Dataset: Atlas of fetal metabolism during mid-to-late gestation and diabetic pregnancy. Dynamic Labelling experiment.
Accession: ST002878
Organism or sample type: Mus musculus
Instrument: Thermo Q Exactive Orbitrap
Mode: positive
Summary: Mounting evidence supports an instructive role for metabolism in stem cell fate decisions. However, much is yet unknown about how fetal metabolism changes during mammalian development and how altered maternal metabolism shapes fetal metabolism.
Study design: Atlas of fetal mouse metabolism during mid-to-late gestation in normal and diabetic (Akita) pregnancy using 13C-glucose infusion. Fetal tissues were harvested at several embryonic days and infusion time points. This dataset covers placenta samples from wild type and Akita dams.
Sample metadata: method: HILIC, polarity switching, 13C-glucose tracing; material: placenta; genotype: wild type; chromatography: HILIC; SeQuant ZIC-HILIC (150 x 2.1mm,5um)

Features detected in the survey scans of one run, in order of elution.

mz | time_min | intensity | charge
272.087 | 8.79 | 1.8e4 | -
198.123 | 8.79 | 1.6e4 | -
252.144 | 8.79 | 1.2e4 | -
142.122 | 8.79 | 1.1e4 | -
85.029 | 8.79 | 1.1e4 | -
225.123 | 8.79 | 1.0e4 | -
115.070 | 8.79 | 8.1e3 | -
216.095 | 8.79 | 7.7e3 | -
127.050 | 8.79 | 7.5e3 | -
120.048 | 8.79 | 7.1e3 | -
204.134 | 8.85 | 1.1e5 | -
88.076 | 8.85 | 1.0e5 | -
268.102 | 8.85 | 4.6e4 | -
261.155 | 8.85 | 4.6e4 | -
193.094 | 8.85 | 3.8e4 | -
405.198 | 8.85 | 2.3e4 | -
74.097 | 8.85 | 2.2e4 | -
144.993 | 8.85 | 2.2e4 | -
122.081 | 8.85 | 1.9e4 | -
710.072 | 8.85 | 1.7e4 | -
261.120 | 8.85 | 1.6e4 | -
189.123 | 8.85 | 1.3e4 | -
708.252 | 8.85 | 1.1e4 | -
298.096 | 8.85 | 8.5e3 | -
263.082 | 8.85 | 7.1e3 | -
155.070 | 8.85 | 6.9e3 | -
565.082 | 8.90 | 1.2e5 | -
232.140 | 8.90 | 1.1e5 | -
120.966 | 8.90 | 1.0e5 | -
646.194 | 8.90 | 8.9e4 | 1
466.019 | 8.90 | 8.3e4 | -
262.103 | 8.90 | 7.8e4 | 1
325.112 | 8.90 | 6.4e4 | 1
730.236 | 8.90 | 6.0e4 | 1
589.026 | 8.90 | 4.4e4 | -
787.213 | 8.90 | 3.8e4 | -
295.149 | 8.90 | 3.1e4 | -
179.982 | 8.90 | 2.5e4 | -
445.164 | 8.90 | 2.3e4 | -
520.252 | 8.90 | 2.3e4 | -
738.242 | 8.90 | 1.9e4 | -
241.985 | 8.90 | 1.5e4 | -
212.114 | 8.90 | 1.4e4 | -
161.992 | 8.90 | 1.3e4 | -
161.128 | 8.90 | 1.2e4 | -
271.143 | 8.90 | 1.1e4 | -
112.076 | 8.90 | 9.2e3 | -
245.076 | 8.90 | 9.0e3 | -
112.118 | 8.90 | 9.0e3 | -
190.050 | 8.90 | 8.7e3 | -
560.159 | 8.90 | 8.5e3 | -
156.138 | 8.90 | 5.0e3 | -
343.011 | 8.96 | 9.8e4 | -
349.053 | 8.96 | 9.0e4 | -
522.202 | 8.96 | 8.7e4 | 1
446.045 | 8.96 | 8.6e4 | -
490.072 | 8.96 | 7.8e4 | -
220.003 | 8.96 | 7.3e4 | -
219.134 | 8.96 | 5.8e4 | -
587.064 | 8.96 | 4.9e4 | -
397.147 | 8.96 | 4.5e4 | -
469.104 | 8.96 | 4.1e4 | -
423.182 | 8.96 | 3.7e4 | -
221.076 | 8.96 | 3.5e4 | -
364.993 | 8.96 | 2.8e4 | -
730.046 | 8.96 | 2.8e4 | -
631.091 | 8.96 | 2.7e4 | -
487.164 | 8.96 | 2.6e4 | -
375.095 | 8.96 | 2.5e4 | -
488.001 | 8.96 | 2.5e4 | -
668.175 | 8.96 | 2.3e4 | -
142.032 | 8.96 | 2.2e4 | -
205.035 | 8.96 | 2.2e4 | -
543.131 | 8.96 | 1.8e4 | -
468.027 | 8.96 | 1.7e4 | -
371.035 | 8.96 | 1.5e4 | -
369.007 | 8.96 | 1.5e4 | -
72.081 | 8.96 | 1.2e4 | -
215.102 | 8.96 | 1.1e4 | -
505.175 | 8.96 | 8.4e3 | -
147.113 | 9.01 | 1.2e5 | -
217.081 | 9.01 | 1.2e5 | -
233.149 | 9.01 | 5.7e4 | -
327.008 | 9.01 | 4.8e4 | -
247.139 | 9.01 | 3.7e4 | -
130.086 | 9.01 | 3.6e4 | -
262.150 | 9.01 | 3.2e4 | -
213.123 | 9.01 | 1.9e4 | -
259.128 | 9.01 | 1.6e4 | -
117.066 | 9.01 | 1.6e4 | -
253.008 | 9.01 | 1.2e4 | -
123.117 | 9.01 | 8.0e3 | -
220.081 | 9.01 | 7.1e3 | -
88.076 | 9.06 | 1.0e5 | 1
335.073 | 9.06 | 9.1e4 | -
185.990 | 9.06 | 6.7e4 | -
293.145 | 9.06 | 3.2e4 | -
304.078 | 9.06 | 2.9e4 | -
280.263 | 9.06 | 2.6e4 | -
84.045 | 9.06 | 2.4e4 | -
444.959 | 9.06 | 2.4e4 | -
248.087 | 9.06 | 2.2e4 | -
265.139 | 9.06 | 2.2e4 | -
112.108 | 9.06 | 2.1e4 | -
283.282 | 9.06 | 1.7e4 | -
145.049 | 9.06 | 1.7e4 | -
465.076 | 9.06 | 1.6e4 | -
244.092 | 9.06 | 1.5e4 | -
201.964 | 9.06 | 1.3e4 | -
112.051 | 9.12 | 8.5e4 | -
260.196 | 9.12 | 3.8e4 | -
299.969 | 9.12 | 2.5e4 | -
379.935 | 9.12 | 2.4e4 | -
176.961 | 9.12 | 2.2e4 | -
423.899 | 9.12 | 1.2e4 | -
152.070 | 9.17 | 6.4e4 | -
104.095 | 9.17 | 5.6e4 | -
104.118 | 9.17 | 4.8e4 | -
110.060 | 9.17 | 3.7e4 | -
104.114 | 9.17 | 3.5e4 | -
401.917 | 9.17 | 3.1e4 | -
104.116 | 9.17 | 2.9e4 | -
321.951 | 9.17 | 2.1e4 | -
256.927 | 9.17 | 2.0e4 | -
336.893 | 9.17 | 1.7e4 | -
402.055 | 9.17 | 1.5e4 | -
766.144 | 9.17 | 1.3e4 | -
171.109 | 9.17 | 7.0e3 | -
106.111 | 9.23 | 1.3e5 | -
283.018 | 9.23 | 9.2e4 | -
109.029 | 9.23 | 8.4e4 | -
104.102 | 9.23 | 7.9e4 | -
104.113 | 9.23 | 7.1e4 | -
175.082 | 9.23 | 6.9e4 | -
450.126 | 9.23 | 4.9e4 | -
612.179 | 9.23 | 4.9e4 | -
784.156 | 9.23 | 3.5e4 | 1
634.160 | 9.23 | 2.7e4 | -
380.857 | 9.23 | 2.5e4 | -
148.096 | 9.23 | 2.0e4 | -
278.909 | 9.23 | 1.5e4 | -
116.107 | 9.23 | 1.3e4 | -
262.139 | 9.23 | 1.2e4 | -
148.114 | 9.23 | 1.1e4 | -
102.128 | 9.23 | 8.0e3 | -
94.065 | 9.23 | 6.1e3 | -
447.066 | 9.28 | 1.0e5 | -
262.906 | 9.28 | 1.8e4 | -
562.153 | 9.34 | 8.2e4 | -
798.954 | 9.34 | 7.4e4 | -
346.040 | 9.34 | 6.3e4 | -
95.086 | 9.34 | 6.2e4 | -
732.459 | 9.34 | 6.0e4 | -
631.148 | 9.34 | 6.0e4 | -
732.291 | 9.34 | 4.2e4 | 3
878.550 | 9.34 | 3.6e4 | -
799.319 | 9.34 | 2.7e4 | -
300.891 | 9.34 | 1.6e4 | -
304.161 | 9.34 | 1.2e4 | -
799.409 | 9.34 | 1.1e4 | -
305.000 | 9.34 | 1.0e4 | -
205.154 | 9.39 | 1.1e5 | -
799.046 | 9.39 | 7.9e4 | -
798.864 | 9.39 | 7.7e4 | -
732.376 | 9.39 | 7.2e4 | -
798.773 | 9.39 | 6.3e4 | -
799.138 | 9.39 | 5.8e4 | -
313.029 | 9.39 | 4.8e4 | -
878.749 | 9.39 | 3.7e4 | -
799.228 | 9.39 | 3.5e4 | -
878.949 | 9.39 | 3.4e4 | -
878.849 | 9.39 | 3.2e4 | -
878.650 | 9.39 | 3.0e4 | -
732.708 | 9.39 | 2.6e4 | -
879.048 | 9.39 | 1.6e4 | -
285.120 | 9.39 | 1.3e4 | -
808.246 | 9.39 | 1.2e4 | -
765.202 | 9.39 | 1.2e4 | -
329.004 | 9.39 | 8.0e3 | -
121.101 | 9.39 | 6.8e3 | -
219.005 | 9.45 | 1.0e5 | -
291.154 | 9.45 | 9.1e4 | 1
798.681 | 9.45 | 5.0e4 | -
732.208 | 9.45 | 3.6e4 | 3
273.036 | 9.45 | 3.3e4 | -
237.015 | 9.45 | 3.2e4 | -
265.111 | 9.45 | 3.0e4 | -
292.102 | 9.45 | 2.6e4 | -
444.269 | 9.45 | 2.3e4 | -
798.590 | 9.45 | 2.1e4 | -
742.962 | 9.45 | 1.9e4 | 3
189.134 | 9.45 | 1.8e4 | -
810.962 | 9.45 | 1.6e4 | -
878.447 | 9.45 | 1.2e4 | -
976.053 | 9.45 | 1.2e4 | 3
799.501 | 9.45 | 1.2e4 | -
273.147 | 9.45 | 1.0e4 | -
300.191 | 9.45 | 9.6e3 | -
287.063 | 9.45 | 9.0e3 | -
348.139 | 9.45 | 8.5e3 | -
101.060 | 9.45 | 6.8e3 | -
149.060 | 9.45 | 5.3e3 | -
810.687 | 9.50 | 4.7e4 | -
810.779 | 9.50 | 3.2e4 | -
316.032 | 9.50 | 2.9e4 | -
810.414 | 9.50 | 2.6e4 | -
551.966 | 9.50 | 2.6e4 | -
649.021 | 9.50 | 2.5e4 | -
298.022 | 9.50 | 2.0e4 | -
567.968 | 9.50 | 2.0e4 | -
810.230 | 9.50 | 2.0e4 | -
891.556 | 9.50 | 2.0e4 | -
743.213 | 9.50 | 1.8e4 | -
122.071 | 9.50 | 1.6e4 | -
303.047 | 9.50 | 1.5e4 | -
338.014 | 9.50 | 1.3e4 | -
676.192 | 9.50 | 1.2e4 | -
676.116 | 9.50 | 1.2e4 | -
181.008 | 9.50 | 1.1e4 | -
976.609 | 9.50 | 1.0e4 | -
705.182 | 9.50 | 1.0e4 | -
112.117 | 9.50 | 7.8e3 | -
231.011 | 9.50 | 7.7e3 | -
113.119 | 9.50 | 6.5e3 | -
689.209 | 9.55 | 1.1e5 | 1
684.254 | 9.55 | 9.7e4 | 1
205.118 | 9.55 | 6.0e4 | -
97.029 | 9.55 | 5.6e4 | -
350.228 | 9.55 | 5.0e4 | -
117.102 | 9.55 | 4.7e4 | -
667.227 | 9.55 | 4.3e4 | 1
810.596 | 9.55 | 4.1e4 | -
191.066 | 9.55 | 4.1e4 | -
325.112 | 9.55 | 3.7e4 | -
743.130 | 9.55 | 3.6e4 | -
743.045 | 9.55 | 2.5e4 | -
112.108 | 9.55 | 2.4e4 | -
810.323 | 9.55 | 2.3e4 | -
810.868 | 9.55 | 1.9e4 | -
649.217 | 9.55 | 1.9e4 | -
241.970 | 9.55 | 1.7e4 | -
891.456 | 9.55 | 1.7e4 | -
212.075 | 9.55 | 1.3e4 | -
85.029 | 9.55 | 1.2e4 | -
342.139 | 9.55 | 1.0e4 | -
112.076 | 9.55 | 1.0e4 | -
159.076 | 9.55 | 9.7e3 | -
197.981 | 9.55 | 9.6e3 | -
666.243 | 9.55 | 9.1e3 | -
173.092 | 9.55 | 7.7e3 | -
166.107 | 9.55 | 7.3e3 | -
210.113 | 9.55 | 7.1e3 | -
124.076 | 9.55 | 6.6e3 | -
401.246 | 9.55 | 6.6e3 | -
810.505 | 9.60 | 4.5e4 | -
567.061 | 9.60 | 3.9e4 | -
265.008 | 9.60 | 3.6e4 | -
506.098 | 9.60 | 3.5e4 | -
274.971 | 9.60 | 2.7e4 | -
260.052 | 9.60 | 2.6e4 | -
487.165 | 9.60 | 2.2e4 | -
292.982 | 9.60 | 2.0e4 | -
386.231 | 9.60 | 1.9e4 | -
708.079 | 9.60 | 1.8e4 | -
307.032 | 9.60 | 1.7e4 | -
811.050 | 9.60 | 1.5e4 | -
730.061 | 9.60 | 1.4e4 | -
891.655 | 9.60 | 1.4e4 | -
290.072 | 9.60 | 1.2e4 | -
226.107 | 9.60 | 9.6e3 | -
179.064 | 9.60 | 8.4e3 | -
302.063 | 9.60 | 7.9e3 | -
218.110 | 9.60 | 7.3e3 | -
426.990 | 9.66 | 1.1e5 | -
611.025 | 9.66 | 5.9e4 | -
318.177 | 9.66 | 2.6e4 | -
892.289 | 9.66 | 2.1e4 | 1
212.114 | 9.66 | 1.2e4 | -
130.123 | 9.66 | 1.0e4 | -
870.304 | 9.66 | 9.6e3 | -
193.158 | 9.66 | 6.8e3 | -
101.071 | 9.66 | 6.6e3 | -
263.082 | 9.66 | 6.0e3 | -
134.045 | 9.71 | 1.1e5 | -
618.072 | 9.71 | 5.0e4 | -
618.198 | 9.71 | 4.6e4 | -
366.096 | 9.71 | 4.0e4 | -
774.231 | 9.71 | 4.0e4 | -
705.938 | 9.71 | 3.7e4 | -
177.050 | 9.71 | 3.5e4 | -
359.084 | 9.71 | 3.1e4 | -
450.126 | 9.71 | 2.8e4 | -
796.213 | 9.71 | 2.3e4 | -
706.512 | 9.71 | 1.9e4 | -
112.109 | 9.71 | 1.7e4 | -
100.112 | 9.71 | 1.7e4 | -
618.448 | 9.71 | 1.5e4 | -
617.697 | 9.71 | 1.4e4 | -
183.101 | 9.71 | 6.3e3 | -
199.032 | 9.77 | 9.0e4 | -
315.079 | 9.77 | 5.2e4 | 1
617.946 | 9.77 | 5.0e4 | -
617.822 | 9.77 | 3.6e4 | 2
706.081 | 9.77 | 3.3e4 | -
706.223 | 9.77 | 3.0e4 | -
221.149 | 9.77 | 2.7e4 | -
706.368 | 9.77 | 2.6e4 | -
408.028 | 9.77 | 2.3e4 | -
176.037 | 9.77 | 2.1e4 | -
538.082 | 9.77 | 1.9e4 | -
705.794 | 9.77 | 1.3e4 | -
706.654 | 9.77 | 1.1e4 | -
953.093 | 9.77 | 6.6e3 | -
433.330 | 9.77 | 5.3e3 | -
681.067 | 9.82 | 4.9e4 | -
681.210 | 9.82 | 4.5e4 | -
681.354 | 9.82 | 3.4e4 | -
596.060 | 9.82 | 2.5e4 | -
596.186 | 9.82 | 2.3e4 | -
595.934 | 9.82 | 2.1e4 | 2
681.496 | 9.82 | 2.0e4 | -
219.134 | 9.82 | 1.6e4 | -
680.781 | 9.82 | 1.6e4 | -
452.143 | 9.82 | 1.4e4 | -
823.760 | 9.82 | 1.3e4 | -
595.808 | 9.82 | 1.1e4 | -
594.809 | 9.82 | 8.5e3 | -
180.102 | 9.82 | 6.7e3 | -
240.170 | 9.82 | 6.4e3 | -
794.076 | 9.82 | 6.1e3 | -
127.039 | 9.88 | 8.7e4 | -
449.076 | 9.88 | 7.7e4 | -
225.015 | 9.88 | 7.1e4 | -
98.985 | 9.88 | 6.7e4 | -
262.139 | 9.88 | 5.5e4 | -
305.000 | 9.88 | 4.8e4 | -
375.113 | 9.88 | 4.6e4 | -
680.924 | 9.88 | 3.6e4 | -
207.005 | 9.88 | 3.2e4 | -
596.311 | 9.88 | 2.1e4 | -
145.097 | 9.88 | 2.0e4 | -
362.118 | 9.88 | 1.8e4 | -
794.411 | 9.88 | 1.8e4 | 3
794.242 | 9.88 | 1.8e4 | 3
494.105 | 9.88 | 1.7e4 | -
360.995 | 9.88 | 1.5e4 | -
484.275 | 9.88 | 1.5e4 | -
399.144 | 9.88 | 1.4e4 | -
298.992 | 9.88 | 1.3e4 | -
87.056 | 9.88 | 5.1e3 | -
177.127 | 9.88 | 5.0e3 | -
290.145 | 9.93 | 8.2e4 | -
664.784 | 9.93 | 7.1e4 | 2
206.152 | 9.93 | 6.6e4 | 2
243.074 | 9.93 | 6.1e4 | -
147.113 | 9.93 | 3.2e4 | -
265.055 | 9.93 | 2.5e4 | -
204.147 | 9.93 | 2.1e4 | -
953.293 | 9.93 | 8.8e3 | -
129.102 | 9.93 | 6.4e3 | -
198.943 | 9.93 | 6.1e3 | -
744.081 | 9.99 | 1.0e5 | -
142.948 | 9.99 | 8.0e4 | -
851.261 | 9.99 | 4.9e4 | 1
262.906 | 9.99 | 1.2e4 | -
354.035 | 9.99 | 1.1e4 | -
124.059 | 9.99 | 7.1e3 | -
100.087 | 9.99 | 6.2e3 | -
126.103 | 9.99 | 6.0e3 | -
752.129 | 9.99 | 5.5e3 | -
207.972 | 9.99 | 5.5e3 | -
92.071 | 9.99 | 5.0e3 | -
248.076 | 10.05 | 8.3e4 | -
187.000 | 10.05 | 8.2e4 | -
86.060 | 10.05 | 5.8e4 | -
164.930 | 10.05 | 5.0e4 | -
140.995 | 10.05 | 4.8e4 | -
846.306 | 10.05 | 3.2e4 | 1
829.280 | 10.05 | 2.1e4 | -
103.087 | 10.05 | 1.7e4 | -
252.945 | 10.05 | 1.3e4 | -
286.959 | 10.05 | 1.1e4 | -
280.935 | 10.05 | 9.0e3 | -
242.907 | 10.05 | 8.9e3 | -
302.916 | 10.05 | 8.8e3 | -
136.087 | 10.05 | 7.5e3 | -
566.048 | 10.05 | 7.0e3 | -
242.158 | 10.05 | 5.0e3 | -
536.164 | 10.05 | 4.9e3 | -
158.922 | 10.05 | 4.5e3 | -
309.165 | 10.11 | 1.2e5 | 1
88.076 | 10.11 | 1.0e5 | -
327.079 | 10.11 | 8.4e4 | -
301.152 | 10.11 | 7.4e4 | -
208.982 | 10.11 | 7.1e4 | -
404.024 | 10.11 | 5.2e4 | -
230.964 | 10.11 | 4.1e4 | -
426.006 | 10.11 | 2.2e4 | -
84.045 | 10.11 | 1.7e4 | -
733.083 | 10.11 | 1.3e4 | -
